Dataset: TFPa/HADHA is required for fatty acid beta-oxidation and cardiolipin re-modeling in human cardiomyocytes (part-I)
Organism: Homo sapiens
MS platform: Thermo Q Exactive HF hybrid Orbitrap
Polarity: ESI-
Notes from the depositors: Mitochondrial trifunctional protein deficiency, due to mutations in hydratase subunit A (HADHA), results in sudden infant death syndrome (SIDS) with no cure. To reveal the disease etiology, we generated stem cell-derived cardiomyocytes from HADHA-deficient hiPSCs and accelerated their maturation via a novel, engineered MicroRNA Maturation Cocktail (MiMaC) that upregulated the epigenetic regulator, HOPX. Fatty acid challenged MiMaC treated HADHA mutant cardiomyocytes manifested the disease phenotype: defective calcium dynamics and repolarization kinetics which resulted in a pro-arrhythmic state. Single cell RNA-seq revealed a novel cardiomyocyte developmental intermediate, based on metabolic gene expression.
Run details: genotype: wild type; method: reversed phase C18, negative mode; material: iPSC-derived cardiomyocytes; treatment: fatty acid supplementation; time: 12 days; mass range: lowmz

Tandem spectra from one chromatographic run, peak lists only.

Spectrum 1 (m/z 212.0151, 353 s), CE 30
M/Z                  RelativeIntensity
148.112              100
146.097              46
141.001              33
92.049               27
136.043              22
156.012              20
212.014              7
134.027              5

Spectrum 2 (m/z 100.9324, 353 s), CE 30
M/Z                  RelativeIntensity
100.932              100
71.938               1

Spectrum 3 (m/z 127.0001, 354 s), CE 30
M/Z                  RelativeIntensity
70.236               100
122.896              80
70.509               79

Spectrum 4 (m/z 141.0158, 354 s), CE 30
M/Z                  RelativeIntensity
141.019              100
114.009              74
76.755               57

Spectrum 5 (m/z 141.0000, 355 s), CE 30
M/Z                  RelativeIntensity
114.008              100
75.048               83
88.072               74
107.103              73

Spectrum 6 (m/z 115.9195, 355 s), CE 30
M/Z                  RelativeIntensity
89.013               100
115.919              77
90.310               12
91.215               11

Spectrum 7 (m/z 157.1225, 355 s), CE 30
M/Z                  RelativeIntensity
157.122              100
113.925              69
98.938               24
130.040              7
93.052               3
91.029               3
89.013               2
149.857              2

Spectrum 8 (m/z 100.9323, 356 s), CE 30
M/Z                  RelativeIntensity
100.932              100
78.272               2
76.011               2

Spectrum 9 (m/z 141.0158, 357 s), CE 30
M/Z                  RelativeIntensity
141.019              100
78.904               70
109.059              64

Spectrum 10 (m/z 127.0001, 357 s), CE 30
M/Z                  RelativeIntensity
122.108              100
99.640               80
81.753               75

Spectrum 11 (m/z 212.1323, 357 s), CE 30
M/Z                  RelativeIntensity
148.112              100
146.096              45
141.000              31
92.049               29
136.043              21
156.011              19
134.027              6

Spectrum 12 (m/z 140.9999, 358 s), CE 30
M/Z                  RelativeIntensity
114.009              100
72.602               99
88.799               77
80.372               65

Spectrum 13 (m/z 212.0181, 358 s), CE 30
M/Z                  RelativeIntensity
148.112              100
146.097              45
92.049               31
141.000              30
136.043              22
156.012              19

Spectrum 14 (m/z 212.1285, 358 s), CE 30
M/Z                  RelativeIntensity
148.112              100
146.096              47
141.000              32
92.049               27
156.011              23
136.043              23
134.027              6

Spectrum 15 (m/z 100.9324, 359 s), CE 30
M/Z                  RelativeIntensity
100.932              100
84.751               3
70.265               3
83.848               2
74.543               2

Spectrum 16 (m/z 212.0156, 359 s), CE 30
M/Z                  RelativeIntensity
148.112              100
146.097              41
141.000              31
92.049               28
136.043              23
156.012              20
134.027              6

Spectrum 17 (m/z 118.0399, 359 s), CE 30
M/Z                  RelativeIntensity
118.040              100
91.029               52

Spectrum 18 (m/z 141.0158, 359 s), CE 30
M/Z                  RelativeIntensity
141.019              100
136.189              47
108.314              44
115.833              43
118.188              42
80.581               41
89.780               40

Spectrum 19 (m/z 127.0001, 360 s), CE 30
M/Z                  RelativeIntensity
74.687               100
85.912               98
74.125               93

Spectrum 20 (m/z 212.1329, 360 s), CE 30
M/Z                  RelativeIntensity
148.112              100
146.097              46
141.000              30
92.049               27
136.043              22
156.011              19
212.134              5

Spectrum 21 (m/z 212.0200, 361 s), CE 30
M/Z                  RelativeIntensity
148.112              100
146.097              45
141.000              29
92.049               26
136.043              19
156.011              18

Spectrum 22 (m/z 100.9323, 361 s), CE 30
M/Z                  RelativeIntensity
100.932              100
82.922               2

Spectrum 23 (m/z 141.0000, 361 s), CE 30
M/Z                  RelativeIntensity
114.009              100
111.923              98
84.089               97

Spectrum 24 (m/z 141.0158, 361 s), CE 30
M/Z                  RelativeIntensity
125.046              100
124.209              99

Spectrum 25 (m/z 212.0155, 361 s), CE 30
M/Z                  RelativeIntensity
148.112              100
146.096              46
141.000              29
92.049               27
136.043              22
156.011              21
134.027              7

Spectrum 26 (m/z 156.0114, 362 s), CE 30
M/Z                  RelativeIntensity
156.012              100
92.049               38
79.980               2
78.972               2
107.125              1

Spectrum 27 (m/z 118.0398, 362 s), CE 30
M/Z                  RelativeIntensity
118.040              100
91.029               54
77.996               11

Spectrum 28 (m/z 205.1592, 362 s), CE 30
M/Z                  RelativeIntensity
205.159              100
202.447              1
74.342               1
116.311              1
116.833              1
72.309               1

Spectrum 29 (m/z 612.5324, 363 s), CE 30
M/Z                  RelativeIntensity
480.297              100
552.543              30
551.542              11
235.054              10
323.159              9
304.249              9
280.170              9
379.172              8
177.178              7

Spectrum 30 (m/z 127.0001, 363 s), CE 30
M/Z                  RelativeIntensity
84.647               100
100.720              90
116.508              89
75.466               80

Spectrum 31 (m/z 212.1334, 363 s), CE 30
M/Z                  RelativeIntensity
148.112              100
146.096              42
92.049               32
141.000              32
136.043              23
156.012              21

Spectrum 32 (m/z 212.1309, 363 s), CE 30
M/Z                  RelativeIntensity
148.112              100
146.096              42
141.000              33
92.049               29
156.012              22
136.043              22

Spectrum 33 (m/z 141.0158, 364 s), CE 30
M/Z                  RelativeIntensity
141.019              100
89.686               48
108.451              46
115.051              44
78.637               43
131.239              41
92.679               37

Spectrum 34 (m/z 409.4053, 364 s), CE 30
M/Z                  RelativeIntensity
409.405              100

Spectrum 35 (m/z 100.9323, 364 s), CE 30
M/Z                  RelativeIntensity
100.932              100
78.233               3

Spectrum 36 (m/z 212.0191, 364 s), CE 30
M/Z                  RelativeIntensity
148.112              100
146.096              43
141.000              31
92.049               27
136.043              25
156.011              19
134.027              6

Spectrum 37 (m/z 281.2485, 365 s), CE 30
M/Z                  RelativeIntensity
281.249              100
166.112              1

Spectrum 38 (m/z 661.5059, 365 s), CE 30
M/Z                  RelativeIntensity
304.234              100
341.758              59
165.794              59
399.026              55
350.162              55
225.813              53
187.877              52

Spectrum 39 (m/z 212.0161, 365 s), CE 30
M/Z                  RelativeIntensity
148.112              100
146.096              48
141.000              29
92.049               29
136.043              20
156.012              20

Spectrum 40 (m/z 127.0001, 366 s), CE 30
M/Z                  RelativeIntensity
75.170               100
80.550               87
106.533              78
75.117               71
